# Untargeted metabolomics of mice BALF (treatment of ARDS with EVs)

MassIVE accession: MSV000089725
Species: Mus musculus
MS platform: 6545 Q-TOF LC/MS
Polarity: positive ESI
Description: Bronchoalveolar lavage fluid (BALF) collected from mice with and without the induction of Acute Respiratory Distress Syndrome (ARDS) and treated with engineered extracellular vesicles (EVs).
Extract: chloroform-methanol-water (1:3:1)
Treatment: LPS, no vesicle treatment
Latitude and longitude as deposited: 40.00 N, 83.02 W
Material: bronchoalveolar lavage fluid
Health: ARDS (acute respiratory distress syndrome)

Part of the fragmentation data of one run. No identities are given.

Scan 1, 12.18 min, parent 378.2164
64.0069 12
80.0548 28
89.0606 100
102.0682 18
105.0533 13
124.0803 12
130.0484 15
131.0594 36
133.0874 34
152.0584 18
174.0766 29
177.1110 17
196.0889 23
262.1229 21

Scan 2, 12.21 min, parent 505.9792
89.0601 1
133.0850 1
155.0974 1
177.1121 2
199.1257 1
221.1404 4
243.1531 3
265.1665 3
287.1796 1
309.1920 1
353.2232 1
419.2583 1
485.2922 1
505.9792 100

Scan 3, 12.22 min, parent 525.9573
60.0546 1
89.0600 1
177.1111 1
225.7684 1
305.6973 1
505.9754 5
506.3141 3
506.9849 1
511.6099 1
520.3738 2
520.6309 1
525.9549 100

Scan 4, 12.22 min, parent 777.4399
166.0873 1
188.1002 1
190.8698 1
221.1418 1
320.1871 1
592.8275 1
640.1919 1
747.4446 2
747.9337 1
748.4370 1
773.8328 2
775.2618 2
775.5820 2
777.4358 100

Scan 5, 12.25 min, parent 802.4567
718.2561 1
767.8376 1
783.7253 1
791.9423 1
792.1277 1
793.3060 1
794.2983 1
798.9916 1
799.8304 1
800.1724 1
800.3475 1
800.4632 1
800.8724 1
802.4562 100

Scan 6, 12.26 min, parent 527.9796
146.0941 1
166.0917 1
177.1121 1
243.1592 1
276.1595 1
287.8364 1
301.8533 1
345.8749 1
452.2603 1
477.9462 1
527.9807 100

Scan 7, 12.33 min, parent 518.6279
155.0974 2
175.0904 4
299.1667 3
326.2068 1
336.8763 3
405.9716 3
509.7985 1
513.2985 4
514.4070 1
518.6285 100

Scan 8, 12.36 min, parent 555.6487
67.0165 7
80.0530 4
89.0602 21
111.0411 5
133.0864 10
134.0916 2
155.0696 2
160.0438 2
166.0913 7
177.1134 8
188.1050 3
428.2280 2
540.6175 2
555.6404 100

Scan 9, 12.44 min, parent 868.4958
857.9797 1
864.1874 1
864.2594 1
865.5511 1
866.3759 1
868.4968 100

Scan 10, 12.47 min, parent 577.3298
60.0777 1
89.0607 1
175.0907 1
177.1120 1
190.0959 1
254.1396 1
265.1605 1
366.2163 1
551.3405 1
556.2245 1
557.3319 1
557.6644 1
562.6393 1
577.3297 100

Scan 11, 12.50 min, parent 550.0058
73.0654 1
89.0590 3
124.0839 1
133.0864 2
155.1006 4
177.1117 4
199.1249 2
221.1376 3
243.1519 2
265.1611 1
279.8433 1
309.1942 1
323.8654 1
550.0051 100

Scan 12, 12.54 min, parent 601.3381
87.0421 1
133.0838 1
249.8815 2
550.7792 1
567.0460 1
586.6578 1
593.9854 1
595.3429 2
595.6696 1
601.3389 100

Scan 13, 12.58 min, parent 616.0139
81.0337 1
176.0595 1
211.1203 1
344.2299 1
524.5039 2
572.9171 1
599.3339 1
601.3691 1
609.3516 1
613.0004 2
616.0131 100

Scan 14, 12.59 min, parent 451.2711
102.0666 2
133.0855 2
199.1274 4
221.1393 4
243.1554 2
265.1660 2
309.2007 2
331.1973 2
345.8719 3
346.2007 2
446.0276 2
446.2767 6
446.5245 3
451.2710 100

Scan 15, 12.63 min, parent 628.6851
309.1667 1
337.6554 1
375.2698 2
608.7094 5
609.0406 2
609.0862 1
609.6753 2
609.7061 2
614.0071 2
614.3414 1
622.0206 1
623.3614 1
624.4027 2
628.6831 100

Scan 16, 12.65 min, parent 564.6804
124.0805 3
131.0713 1
133.0897 3
146.0919 2
220.1258 1
221.1388 3
243.1486 3
265.1613 3
309.1923 4
353.2088 1
485.3033 1
507.3086 1
529.3271 1
564.6802 100

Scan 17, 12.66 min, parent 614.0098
113.0600 1
124.0817 2
155.1001 1
265.1617 1
485.2863 2
491.3107 2
536.3143 1
585.2987 1
594.0324 2
594.3755 3
594.6849 1
608.6898 3
610.3450 2
614.0099 100

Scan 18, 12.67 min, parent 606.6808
107.0861 1
133.0894 1
134.0894 1
188.1026 3
219.1174 3
221.1367 2
428.1155 1
577.6613 2
589.5513 4
594.3224 4
600.5953 1
601.0136 2
604.4402 2
606.6825 100

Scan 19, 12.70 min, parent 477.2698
89.0575 3
188.1060 2
199.1288 3
233.7845 3
243.1522 4
265.1639 2
277.8152 3
351.6953 2
433.2459 2
444.4933 2
462.2749 4
472.2994 3
473.2816 4
477.2736 100

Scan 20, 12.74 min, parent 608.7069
102.0695 1
133.0872 3
177.1136 1
199.1270 1
200.1314 1
243.1532 2
265.1656 1
309.1877 1
376.2368 1
463.2810 2
485.7976 1
529.3253 2
606.4992 1
608.7065 100

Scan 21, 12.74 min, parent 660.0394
221.1367 1
594.0572 1
639.2370 1
641.5653 1
644.3641 1
645.8776 1
653.0327 1
654.0527 1
658.0854 1
660.0406 100

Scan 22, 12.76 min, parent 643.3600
210.1174 2
221.1341 2
284.1430 2
314.8676 2
516.3071 1
608.9609 2
623.3417 2
623.3759 2
624.0599 2
629.0108 1
629.2269 1
633.1614 2
638.0419 2
643.3597 100

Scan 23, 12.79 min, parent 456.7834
73.0650 6
89.0601 4
133.0874 7
155.0961 4
199.1306 7
265.1638 7
279.8409 7
287.1838 3
309.1896 8
309.2113 4
368.2322 4
397.2415 4
451.7589 4
456.7821 100

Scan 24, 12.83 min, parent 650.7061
133.0860 4
177.1165 3
351.8824 2
538.3130 2
622.0135 3
625.5314 3
629.0109 2
630.7016 2
630.7397 2
647.5701 5
648.3601 2
648.4802 3
648.6870 3
650.7056 100

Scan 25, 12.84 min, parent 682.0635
232.1310 1
368.1325 2
529.6276 1
652.4219 2
652.7125 1
656.1350 2
666.3657 3
676.3813 1
676.7823 2
679.8799 2
680.1031 2
680.1696 3
680.4041 2
682.0641 100

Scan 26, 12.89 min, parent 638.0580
80.0579 3
89.0613 3
133.0855 4
177.1127 3
199.1258 3
221.1433 3
279.8402 2
287.6821 4
535.1634 3
544.6390 3
573.3543 2
595.3605 4
623.3752 3
638.0558 100

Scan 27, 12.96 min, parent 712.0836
73.0638 4
89.0602 3
133.0868 2
155.1022 2
168.1095 3
644.5853 2
690.1033 2
693.1492 2
693.6239 2
702.5299 3
706.8349 3
710.1475 2
710.4724 2
712.0859 100

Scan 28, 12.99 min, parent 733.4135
81.0323 2
111.0442 1
133.0553 1
133.0885 2
144.0768 2
179.1104 1
194.1221 1
199.1002 2
243.1418 1
551.0430 1
685.1920 1
700.6760 1
718.7343 2
733.4174 100

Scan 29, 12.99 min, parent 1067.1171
1063.3438 1
1067.1168 100

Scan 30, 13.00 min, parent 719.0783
89.0603 1
190.1181 1
254.1381 1
397.2458 1
647.6692 1
649.5961 1
694.4819 1
712.4006 1
712.6124 1
717.2665 1
719.0784 100

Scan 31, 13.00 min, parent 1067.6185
1066.6178 1
1067.1158 100
1067.3574 1
1067.4052 1
1067.6174 78
1067.7828 3
1067.9050 1

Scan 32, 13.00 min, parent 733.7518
81.0344 1
433.7670 1
604.8469 1
650.0712 1
699.7037 1
710.3323 1
718.7330 1
719.3953 1
731.5662 1
731.6242 2
733.7534 100

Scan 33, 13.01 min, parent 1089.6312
1052.7615 2
1089.6322 100

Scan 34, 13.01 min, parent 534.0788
73.0664 4
87.0423 2
124.0840 2
133.0889 2
177.1109 2
221.1415 2
243.1521 2
309.1913 2
313.6695 2
397.2389 3
415.2553 2
419.2535 2
426.9341 2
534.0764 100

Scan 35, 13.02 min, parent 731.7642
206.7759 2
353.1259 1
398.8616 1
608.0234 1
632.6980 1
700.4854 2
721.2379 2
726.4752 1
726.7559 1
727.0670 2
729.0620 1
729.1765 2
729.5593 2
731.7637 100

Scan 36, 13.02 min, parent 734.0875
221.1409 1
635.0609 1
706.8278 1
719.0674 2
726.0577 2
729.1573 1
731.3695 2
734.0872 100

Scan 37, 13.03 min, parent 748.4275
157.0871 1
648.7928 1
662.0965 1
663.7217 1
709.6451 1
714.7602 1
717.3914 1
726.7889 1
732.7432 1
742.5101 2
746.6705 1
746.7167 2
746.7573 3
748.4272 100

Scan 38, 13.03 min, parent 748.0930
125.0592 1
711.5209 1
732.3740 1
733.4058 1
733.8052 1
734.1440 1
745.7100 1
748.0932 100

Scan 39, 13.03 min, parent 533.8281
73.0302 3
87.0416 2
89.0597 2
133.0877 6
177.1119 2
221.1386 5
265.1668 4
287.1825 2
309.1939 5
367.8910 2
382.9049 2
433.8264 2
499.9767 2
533.8260 100

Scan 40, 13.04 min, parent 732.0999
89.0583 3
157.0836 1
166.0848 2
403.9119 2
490.5230 1
589.0114 1
679.7505 2
683.4857 2
720.0975 2
720.8549 2
725.1072 1
726.0983 2
729.2117 2
732.0990 100

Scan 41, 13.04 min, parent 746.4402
89.0622 1
133.0868 1
527.3079 1
685.5046 2
685.5505 2
716.0439 1
717.8321 2
718.0865 2
721.9393 2
726.7509 1
727.7589 1
742.4491 2
744.6487 2
746.4395 100

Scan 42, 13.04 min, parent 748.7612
683.4026 2
698.3997 2
716.7964 1
717.2565 2
731.4026 1
733.7355 2
744.0349 1
748.7596 100

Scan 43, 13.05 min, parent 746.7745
71.0482 1
81.0339 1
89.0600 1
250.8020 1
309.1741 1
708.2299 1
726.7582 1
727.4089 1
730.1650 2
733.7469 2
741.0948 1
741.3928 2
741.8140 2
746.7732 100

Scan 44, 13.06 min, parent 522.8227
133.0854 4
199.1244 3
221.1420 3
243.1517 4
265.1650 2
287.1832 4
294.8528 8
309.8607 2
323.8720 4
353.2171 2
457.7569 4
470.9685 3
514.5179 2
522.8217 100

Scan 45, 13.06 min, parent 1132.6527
1052.3262 1
1128.8041 2
1130.1040 2
1130.4003 1
1132.6525 100

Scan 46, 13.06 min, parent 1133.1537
895.5297 1
981.5248 1
1125.8877 1
1133.1543 100

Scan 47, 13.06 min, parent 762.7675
607.7524 1
617.2991 1
690.8853 2
694.8177 2
725.1558 2
744.6332 2
746.4398 1
747.0549 1
748.0641 1
750.1223 1
750.3859 2
752.3834 2
760.6273 2
762.7676 100

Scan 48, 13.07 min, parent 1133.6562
986.5034 1
1090.5359 2
1130.3733 1
1131.4454 1
1133.6537 100

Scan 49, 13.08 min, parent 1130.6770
89.0601 1
188.1066 1
663.3821 1
815.4531 1
1094.7417 2
1108.3207 1
1121.6625 1
1127.2874 1
1130.6753 100

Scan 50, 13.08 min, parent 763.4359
529.9418 1
681.5251 1
728.3682 1
738.9484 2
757.3388 1
759.7120 1
760.0693 1
763.4346 100

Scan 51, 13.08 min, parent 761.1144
133.0841 2
536.7443 1
687.4825 2
694.2224 3
727.1182 1
731.0864 2
740.2225 3
741.6753 3
757.7042 2
757.8539 3
758.5945 2
758.6700 3
759.2539 5
761.1136 100

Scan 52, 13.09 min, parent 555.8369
133.0869 5
177.1111 2
221.1366 2
287.1755 2
331.2010 3
441.2742 1
485.9680 2
499.9784 1
528.5723 1
541.4671 2
545.0423 2
548.1570 2
550.8145 1
555.8397 100

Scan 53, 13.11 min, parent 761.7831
133.0868 3
177.1150 3
210.1152 2
254.1409 2
280.1578 2
694.9542 3
698.9078 2
738.1509 3
757.3955 3
757.6475 2
759.8975 3
759.9767 2
760.2437 6
761.7833 100

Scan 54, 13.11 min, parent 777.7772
133.0838 1
562.1437 1
741.1977 1
749.2291 1
763.0961 1
763.4232 1
770.3062 1
773.5384 2
775.4951 2
777.7760 100

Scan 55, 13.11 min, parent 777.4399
579.7373 1
695.8648 1
696.0554 1
741.3984 2
747.6642 2
752.2647 2
763.4749 2
770.0311 2
771.4323 1
773.0598 1
775.4758 2
775.7806 2
775.8790 2
777.4423 100

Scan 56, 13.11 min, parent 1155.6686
143.8484 1
529.2205 1
816.3327 2
1151.5750 1
1155.6670 100

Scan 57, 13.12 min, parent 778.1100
674.7101 1
707.4821 1
720.0048 1
745.9445 1
757.0681 1
763.0957 1
769.5675 1
769.9194 2
773.7462 2
774.6565 2
774.7653 1
775.1496 3
776.0436 2
778.1096 100

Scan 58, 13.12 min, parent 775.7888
107.0480 1
408.2317 2
647.0911 2
744.5602 2
749.7657 2
755.7665 1
765.1835 3
765.8726 2
770.1132 1
771.6323 2
772.0203 2
772.9965 2
773.9330 3
775.7888 100

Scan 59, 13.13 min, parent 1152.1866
889.2303 1
958.7797 1
1107.3695 3
1107.4673 1
1110.5167 1
1124.5107 1
1142.9984 2
1143.6686 1
1146.1282 3
1149.5125 3
1149.7893 1
1150.0100 1
1150.5983 2
1152.1881 100

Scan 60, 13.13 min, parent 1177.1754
309.1306 1
872.0648 2
1164.7439 1
1168.4702 2
1171.8925 1
1174.5919 1
1175.4572 2
1175.5177 1
1177.1771 100

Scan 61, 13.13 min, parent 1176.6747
985.2597 2
1036.8351 2
1041.0597 1
1131.6290 2
1159.9974 1
1162.7706 2
1169.1906 1
1170.6776 1
1170.7955 1
1171.5978 2
1173.2670 2
1174.0640 2
1174.5551 2
1176.6763 100

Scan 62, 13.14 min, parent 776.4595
188.1002 3
254.1478 3
455.9014 3
738.3608 2
747.9021 3
748.1259 2
754.6860 3
770.1091 3
770.3109 3
770.5546 4
770.7768 2
773.2180 3
773.6720 3
776.4582 100

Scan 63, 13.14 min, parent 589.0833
89.0602 1
232.1285 3
265.1646 3
309.1907 2
359.7012 1
544.9507 1
555.8222 2
557.6889 1
578.0564 2
580.7627 1
584.3469 4
585.8220 2
587.0053 1
589.0847 100

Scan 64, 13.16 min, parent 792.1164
265.8128 2
684.5806 1
764.2157 2
767.9060 2
770.4525 2
777.0923 2
786.3593 2
788.0032 2
788.4490 2
788.5009 2
788.9995 2
789.8076 2
790.5861 4
792.1200 100

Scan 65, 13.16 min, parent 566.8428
89.0608 3
134.0882 2
177.1113 3
221.1373 4
265.1691 3
287.1837 3
323.8651 3
338.3597 2
442.7036 3
502.4725 2
527.4423 3
563.0793 2
563.3285 2
566.8447 100

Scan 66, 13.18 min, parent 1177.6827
877.0755 1
1087.0714 1
1088.7695 3
1173.1570 3
1173.9073 2
1174.4210 1
1175.2458 1
1177.6814 100

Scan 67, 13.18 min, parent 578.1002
89.0584 2
133.0862 3
176.0774 3
243.1528 6
261.1314 2
294.8520 3
298.1726 2
485.7926 2
486.9600 3
503.3031 3
529.3131 2
543.9976 2
552.5671 2
578.0960 100

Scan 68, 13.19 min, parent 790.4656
648.3384 3
676.6039 3
679.7004 3
689.8112 3
717.6490 3
727.7048 3
745.0366 3
782.2704 2
787.4124 3
788.1242 5
788.2593 4
788.5942 3
788.7426 4
790.4653 100

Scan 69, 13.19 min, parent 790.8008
221.1199 2
254.1482 4
709.1090 4
715.9612 4
731.8014 4
778.6199 3
779.3690 4
779.7000 3
785.0554 4
785.4548 3
786.3166 4
788.5092 3
789.1908 4
790.8008 100

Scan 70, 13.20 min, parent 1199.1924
901.4893 1
1035.6871 1
1055.4397 1
1151.6082 1
1153.7996 3
1153.9044 1
1171.7911 3
1176.1819 2
1191.8898 3
1193.4756 1
1193.8047 6
1193.9506 1
1197.5719 1
1199.1914 100

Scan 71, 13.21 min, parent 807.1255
265.1361 1
405.2363 1
426.2851 1
677.7520 1
765.9721 2
796.0997 2
799.6197 2
801.5477 1
803.2170 2
804.0193 4
804.3121 2
805.0687 2
805.2514 2
807.1281 100

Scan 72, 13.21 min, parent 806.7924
757.8593 3
787.1212 3
797.7574 3
799.5170 3
801.0762 3
801.1734 3
801.6441 3
803.1422 3
804.0370 3
804.2009 4
804.4299 3
805.0349 3
805.2405 3
806.7921 100

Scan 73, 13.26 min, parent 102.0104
57.0180 5
58.0353 4
59.9520 8
68.9822 2
69.9822 38
102.0095 100

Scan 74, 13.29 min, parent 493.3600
133.0839 15
210.1163 7
250.1783 29
251.1653 3
266.1328 4
266.1727 68
267.1750 7
331.1651 5
429.8180 2
442.9880 2
461.9064 3
484.0658 3
493.3535 100

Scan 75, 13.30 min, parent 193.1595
123.0823 15
123.1117 1
149.1339 5
160.9799 5
161.0105 4
175.1465 18
193.1612 100

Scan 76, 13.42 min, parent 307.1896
80.0497 15
149.0625 10
194.0147 6
198.9134 6
222.9308 8
227.0523 6
238.9443 11
242.9228 9
244.9784 6
251.0893 5
258.9926 10
261.0841 9
289.0272 6
307.1913 100

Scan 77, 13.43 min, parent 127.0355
70.9803 15
76.9968 3
79.0102 3
88.9495 7
92.9930 6
95.0073 16
99.0072 1
109.0245 24
127.0363 100

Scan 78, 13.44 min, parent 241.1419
116.9688 14
121.9899 19
145.1030 15
153.0506 12
162.9700 12
175.0497 18
191.1458 13
191.9400 17
204.9324 9
207.0317 64
208.8838 22
223.0323 9
223.0983 20
241.1404 100

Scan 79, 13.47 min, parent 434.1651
217.1561 3
219.1208 1
221.1373 2
269.1220 1
371.0184 1
374.9380 1
375.8189 1
388.1771 1
389.1951 6
409.0020 1
416.2425 1
432.4354 1
434.1650 100

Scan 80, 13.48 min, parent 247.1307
57.0703 29
58.9514 33
84.9604 28
125.0084 37
140.9123 100
143.0031 39
170.9267 90
173.0102 74
183.0302 45
183.0671 96
196.9344 37
202.9640 27
204.9387 40
247.1299 38

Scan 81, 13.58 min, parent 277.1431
57.8956 2
159.0321 2
215.1383 3
217.1411 6
242.9196 5
244.8631 5
244.9216 11
244.9445 6
245.0092 3
245.0684 3
252.9048 2
258.9258 3
260.0963 4
277.1428 100

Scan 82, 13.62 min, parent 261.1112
111.0121 44
115.0263 12
151.0328 8
153.0593 29
154.8874 8
178.9275 12
185.0440 9
196.8579 24
198.2535 8
205.0517 22
210.9996 21
224.9178 28
246.9500 18
261.1127 100

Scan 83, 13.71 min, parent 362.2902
194.0964 4
256.2641 14
257.2654 3
261.0401 3
268.0914 1
274.2756 3
276.0295 5
281.2564 2
282.2620 40
318.2814 2
326.2599 4
344.2817 5
346.1857 1
362.2910 100

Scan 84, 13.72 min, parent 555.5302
256.2634 12
282.2616 100
283.2690 4
555.5301 83

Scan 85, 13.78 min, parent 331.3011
206.9042 3
233.1875 1
268.9004 8
284.8700 3
284.9258 3
298.9099 2
298.9507 5
299.1209 6
299.9801 1
300.2753 1
312.9689 3
313.1229 2
313.3860 2
331.3019 100

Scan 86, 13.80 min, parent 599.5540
70.0630 10
93.0717 5
95.0478 7
101.0611 6
118.0745 5
177.1113 8
281.2672 6
282.2614 100
283.2631 13
300.2888 12
326.2884 41
327.2951 7
512.8524 5
599.5532 48

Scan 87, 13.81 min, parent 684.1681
97.0649 5
521.1402 20
522.1483 6
550.1791 4
594.1715 50
595.1700 6
638.1608 100
639.1608 12
662.7523 3

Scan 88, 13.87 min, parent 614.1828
73.0285 3
89.0555 1
97.0669 1
131.0735 2
137.0761 4
166.0894 4
199.1069 2
246.8747 1
413.2289 1
496.1562 2
514.9452 2
555.1708 11
564.2925 3
614.1832 100

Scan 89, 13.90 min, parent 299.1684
69.0317 53
99.0437 72
107.0876 45
123.0822 100
147.0451 48
148.1194 60
166.1663 84
171.9815 48
204.9422 60
212.9559 44
218.1603 42
248.9530 69
267.1702 63
281.0508 74

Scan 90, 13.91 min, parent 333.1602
89.0595 24
115.0740 25
221.0162 43
242.2469 24
245.1948 23
250.9420 21
255.1075 42
256.9963 38
268.9471 19
271.1368 100
277.0769 37
287.0094 19
301.1626 28
315.2179 21

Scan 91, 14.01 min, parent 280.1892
60.0811 26
60.9563 10
84.9611 31
125.0955 22
128.0621 16
210.0773 14
215.9231 10
216.0022 22
223.1274 15
229.9921 21
230.9593 13
243.9198 14
248.9151 16
280.1924 100
